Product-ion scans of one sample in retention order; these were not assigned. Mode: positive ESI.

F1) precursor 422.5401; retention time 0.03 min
98.9756, 2136
131.0017, 6079
149.0112, 10000
167.0224, 9009
290.9345, 1515
351.0176, 1592
351.9599, 1495

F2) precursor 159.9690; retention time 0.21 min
84.9597, 1107
85.0131, 4526
86.9933, 2438
97.0144, 648
103.0238, 5918
104.0264, 990
105.0032, 2769
115.0242, 2810
121.0339, 7515
122.0363, 842
123.0145, 1910
131.0194, 1697
133.0335, 10000
134.0361, 1328
135.0316, 839
149.0293, 1750
151.0452, 6460
153.0427, 695

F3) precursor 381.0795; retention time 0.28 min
129.0307, 873
140.0225, 822
150.0359, 834
155.0274, 1390
156.0362, 2900
161.0294, 857
162.0369, 800
165.0392, 1177
171.0402, 1910
191.0384, 2393
192.0475, 1758
200.0455, 4839
201.0516, 6587
202.0595, 6118
203.0520, 10000
205.0674, 1025
239.0428, 831
381.0794, 2625

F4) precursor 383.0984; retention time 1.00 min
192.0477, 469
201.0520, 1034
203.0524, 10000
204.0545, 922
205.0686, 3201
383.0977, 416

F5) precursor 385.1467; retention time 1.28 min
137.0239, 292
203.0517, 6606
204.0551, 695
205.0679, 4482
385.1476, 10000

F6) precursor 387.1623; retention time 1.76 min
107.0493, 696
130.9994, 564
149.0109, 822
167.0262, 467
203.0562, 652
205.0642, 1124
387.1621, 10000

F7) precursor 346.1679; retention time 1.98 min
85.0285, 475
119.0498, 697
121.1001, 1678
147.0435, 10000
148.0468, 1157
151.0740, 858
163.1122, 1223
165.0540, 1561
165.1261, 433
197.0981, 806

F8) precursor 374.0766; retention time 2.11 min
135.0441, 1659
145.0281, 898
163.0386, 10000
164.0417, 1252
273.0265, 1019

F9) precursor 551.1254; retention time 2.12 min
135.0434, 655
145.0277, 474
163.0384, 10000
164.0417, 1127
273.0288, 572
393.0498, 457
411.0584, 1009
429.0710, 1208

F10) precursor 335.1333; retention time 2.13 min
73.0293, 750
85.0292, 1301
101.0220, 1146
113.0242, 1927
135.0436, 1403
141.0160, 685
145.0273, 1140
149.0163, 701
159.0281, 750
159.1007, 1681
163.0386, 10000
164.0431, 819
167.0211, 600
203.0217, 685
249.0270, 659
267.0366, 690
291.0396, 910
309.0468, 921

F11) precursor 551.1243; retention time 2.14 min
135.0440, 406
145.0280, 496
163.0387, 10000
164.0423, 1055
273.0295, 555
411.0580, 833
429.0679, 1259

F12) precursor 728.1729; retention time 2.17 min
163.0384, 7969
164.0417, 944
355.1014, 1208
374.0766, 881
375.1255, 1015
377.0840, 10000
378.0878, 1129
585.1138, 555

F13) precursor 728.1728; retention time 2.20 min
163.0383, 8345
164.0421, 948
355.1025, 1227
374.0771, 931
377.0834, 10000
378.0882, 1315
429.0707, 407
585.1138, 518

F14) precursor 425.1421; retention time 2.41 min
119.0840, 1699
131.1077, 641
133.1011, 843
137.0957, 688
145.0469, 566
151.0748, 1146
161.1293, 695
165.0897, 1726
167.0222, 512
179.1055, 1389
183.1035, 1362
197.1182, 1254
225.1122, 971
225.1416, 762
226.1526, 553
243.1220, 701
425.1407, 10000

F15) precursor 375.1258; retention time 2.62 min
117.0323, 538
131.0013, 383
135.0422, 1388
145.0293, 1533
159.0330, 508
162.9973, 594
163.0380, 6929
164.0412, 2057
195.0519, 600
199.0927, 1373
204.9999, 455
215.0526, 912
241.1052, 523
303.0765, 782
321.0854, 615
327.0725, 333
359.0749, 618
375.1277, 10000

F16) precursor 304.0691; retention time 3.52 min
123.1142, 1194
137.0231, 7509
149.0209, 1614
153.0186, 10000
165.0171, 2731
166.0226, 1372
183.0328, 2084
201.0561, 3177
202.1059, 1207
219.0646, 2007
229.0493, 9645
230.0525, 1246
247.0594, 1867
257.0433, 7318
258.0436, 1995
274.0472, 1652
285.0385, 3317
286.0391, 1703

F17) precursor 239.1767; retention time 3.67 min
69.0714, 1266
111.0569, 2759
120.0623, 2898
129.0666, 2389
143.0373, 1266
157.0537, 3164
161.0483, 2432
171.0686, 1193
175.0639, 6504
184.1231, 1022
185.0854, 2322
189.0788, 2391
193.0745, 8872
201.0789, 992
203.0947, 5532
207.0903, 4412
219.0895, 2094
221.1052, 10000

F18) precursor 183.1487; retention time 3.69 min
72.0818, 10000
81.0358, 600
83.0505, 518
84.0174, 553
86.9742, 614
93.0209, 6069
98.9736, 757
99.0203, 1473
100.9902, 682
112.0275, 1671
112.9904, 553
119.0021, 525
131.0014, 1698
146.9964, 580
149.0118, 1808
165.0086, 634
167.0228, 2722

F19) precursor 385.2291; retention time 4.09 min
81.0710, 740
95.0845, 626
102.0910, 779
143.0959, 1026
145.0480, 653
202.1091, 1019
203.0513, 10000
203.1063, 813
204.0546, 1046
205.0663, 3499
216.1237, 1312

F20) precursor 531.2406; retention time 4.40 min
119.0849, 296
202.1046, 383
323.6758, 286
399.1991, 629
531.2432, 10000

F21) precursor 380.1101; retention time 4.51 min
145.0503, 903
155.0284, 2275
156.0355, 1622
161.0293, 1293
164.0339, 1123
170.0338, 1023
182.0325, 1018
183.0413, 1033
189.0079, 933
191.0374, 5288
192.0448, 1501
200.0435, 10000
201.0510, 5547
202.0569, 1826
202.1054, 1063
203.0520, 8687
209.0491, 1208
219.0156, 913

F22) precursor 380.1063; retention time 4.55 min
138.0358, 602
146.0230, 595
155.0289, 2520
156.0324, 1028
161.0302, 761
164.0332, 956
165.0410, 595
170.0320, 748
191.0381, 3333
192.0458, 1168
200.0440, 10000
201.0518, 4160
202.0572, 950
202.1053, 706
203.0529, 6738
209.0513, 1099
219.0182, 914
239.0431, 608

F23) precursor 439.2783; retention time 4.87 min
123.1175, 426
155.0045, 443
177.0087, 1289
179.0218, 568
189.0049, 1268
191.0250, 579
200.0417, 896
221.0331, 1322
239.0437, 6523
240.0492, 421
249.0304, 530
257.0549, 3213
275.0193, 1251
281.0534, 2164
293.0282, 415
439.2782, 10000

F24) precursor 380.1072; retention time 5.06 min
129.0312, 729
146.0238, 854
155.0280, 2196
156.0365, 2194
161.0271, 963
164.0334, 1520
170.0341, 1216
171.0425, 602
177.0081, 675
179.0398, 623
182.0339, 1279
191.0385, 3010
192.0453, 1615
200.0434, 10000
201.0513, 5024
202.0593, 1967
203.0520, 8945
209.0489, 1169

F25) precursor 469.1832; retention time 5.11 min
98.9752, 416
133.0637, 4138
134.0653, 637
155.0293, 832
158.9971, 590
170.0327, 845
182.0297, 403
189.0037, 590
191.0381, 2377
200.0432, 10000
201.0501, 1617
209.0487, 1851
219.0193, 586
237.0278, 480
290.0746, 497
319.1134, 1914
469.1829, 6802

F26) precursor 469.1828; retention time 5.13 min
133.0645, 403
155.0286, 1050
191.0387, 1722
192.0394, 406
200.0441, 10000
201.0477, 1064
209.0528, 1171
219.0175, 751
290.0775, 713
469.1777, 579

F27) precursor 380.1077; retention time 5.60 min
146.0228, 1137
155.0279, 1796
156.0357, 1653
161.0309, 710
164.0334, 580
170.0325, 1322
171.0414, 734
182.0355, 547
189.0037, 944
191.0387, 3110
192.0464, 1644
200.0439, 10000
201.0508, 4983
202.0584, 1416
203.0517, 8477
209.0493, 1161
219.0169, 580
239.0416, 661

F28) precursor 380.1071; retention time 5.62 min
128.0221, 695
140.0231, 811
155.0276, 1688
156.0362, 1368
161.0271, 1124
162.0354, 811
164.0329, 1362
170.0329, 1436
171.0410, 757
189.0065, 936
191.0387, 3467
192.0457, 1667
200.0435, 10000
201.0513, 5562
202.0582, 1420
203.0515, 9502
209.0487, 721
219.0173, 845

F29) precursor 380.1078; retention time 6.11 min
146.0239, 745
155.0274, 1998
156.0348, 1237
161.0282, 886
162.0374, 739
164.0332, 1170
170.0343, 923
171.0420, 961
189.0068, 652
191.0390, 3569
192.0455, 1306
200.0441, 10000
201.0513, 5713
202.0600, 1635
203.0520, 9062
209.0484, 1160
219.0165, 616
239.0467, 670

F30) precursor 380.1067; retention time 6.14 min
146.0229, 747
155.0287, 2169
156.0351, 978
161.0279, 850
164.0331, 721
170.0341, 1306
171.0430, 690
182.0351, 588
189.0065, 564
191.0385, 2615
192.0451, 1451
200.0440, 10000
201.0515, 4175
202.0593, 1172
203.0518, 6514
209.0476, 1055
219.0162, 543
239.0436, 700

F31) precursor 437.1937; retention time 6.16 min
98.9744, 886
158.9962, 2681
161.0130, 978
170.9948, 2142
177.0077, 2039
189.0063, 4243
207.0171, 3579
219.0170, 3213
221.0335, 1708
237.0288, 2079
239.0432, 10000
249.0303, 1366
255.0390, 1558
257.0525, 3289
273.0033, 950
275.0212, 1054
281.0536, 3516
437.1930, 8477

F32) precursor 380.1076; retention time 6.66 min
138.0326, 534
146.0237, 607
149.0273, 487
155.0279, 1851
156.0341, 505
162.0343, 582
164.0340, 1224
170.0328, 1306
171.0420, 481
182.0341, 1262
189.0092, 558
191.0387, 3271
192.0477, 1249
200.0437, 10000
201.0513, 5713
202.0589, 1189
203.0520, 7520
209.0499, 1316

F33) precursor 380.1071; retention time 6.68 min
129.0304, 434
146.0216, 554
155.0282, 2498
156.0345, 1013
161.0273, 453
164.0326, 1147
165.0422, 501
170.0343, 977
177.0036, 410
182.0331, 767
189.0065, 697
191.0388, 2622
192.0454, 1072
200.0440, 10000
201.0516, 4468
202.0601, 809
203.0525, 6338
209.0488, 878

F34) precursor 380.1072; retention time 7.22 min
127.0381, 675
155.0270, 1451
156.0361, 868
158.9971, 564
161.0281, 1229
164.0325, 1489
170.0345, 783
182.0306, 760
189.0072, 608
191.0385, 3860
192.0461, 1107
200.0439, 10000
201.0504, 4497
202.0586, 1040
203.0521, 8677
209.0497, 767
219.0164, 621
237.0292, 648

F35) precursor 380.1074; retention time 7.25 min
128.0224, 715
140.0256, 596
146.0238, 566
155.0290, 2505
156.0361, 1416
164.0334, 1792
165.0419, 657
170.0356, 1132
182.0338, 1037
191.0385, 2966
192.0484, 865
200.0440, 10000
201.0085, 768
201.0517, 3403
202.0592, 1061
203.0513, 7915
209.0494, 1263
219.0184, 584

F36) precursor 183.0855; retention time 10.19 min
116.9715, 10000
117.9795, 2407
126.9679, 1824
134.9819, 500

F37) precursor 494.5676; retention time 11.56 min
90.9761, 506
135.0022, 1459
158.9632, 438
179.0295, 691
184.9786, 962
193.0038, 537
226.9530, 366
494.5653, 10000

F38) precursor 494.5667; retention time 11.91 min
90.9776, 604
135.0015, 854
158.9650, 529
179.0303, 1765
184.9765, 633
224.9792, 523
226.9524, 517
494.5655, 10000

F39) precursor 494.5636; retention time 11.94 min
90.9749, 308
132.9857, 476
135.0018, 1342
158.9655, 495
179.0279, 1313
184.9783, 612
226.9507, 304
494.5673, 10000

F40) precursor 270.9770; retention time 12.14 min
132.9842, 412
135.0029, 10000
205.0666, 422
213.1105, 446
230.1373, 2356
231.1384, 734

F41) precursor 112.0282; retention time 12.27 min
56.9658, 4192
57.9394, 8008
59.9328, 6392
61.9291, 3196
72.9374, 6226
84.0145, 3694
90.9470, 6099
93.0219, 8755
94.9444, 3445
97.0112, 10000
98.9748, 3486
99.9502, 9585
101.9488, 9004
103.9434, 4026
106.0164, 4026
107.0137, 4565
108.9575, 3154

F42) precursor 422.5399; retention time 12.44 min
98.9756, 4036
131.0001, 9136
149.0110, 10000
164.9827, 1505
167.0240, 6201
197.8924, 1505
226.8927, 1761
247.9039, 2440
264.9088, 1707
276.9183, 1431
277.9168, 1652
278.9023, 1615
329.9622, 1449
393.9707, 2202

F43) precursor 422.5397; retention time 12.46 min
98.9787, 1094
112.9939, 1495
131.0008, 6787
149.0126, 10000
164.9840, 1080
167.0225, 6968
269.9324, 1205
331.9519, 1191
393.9663, 1066

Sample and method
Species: Malus domestica
Instrument: maXis
Sample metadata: material: apple cider; extract: ethanol-water (9:1); strain: Fuji; method: maXis Impact HD, C18, positive
MassIVE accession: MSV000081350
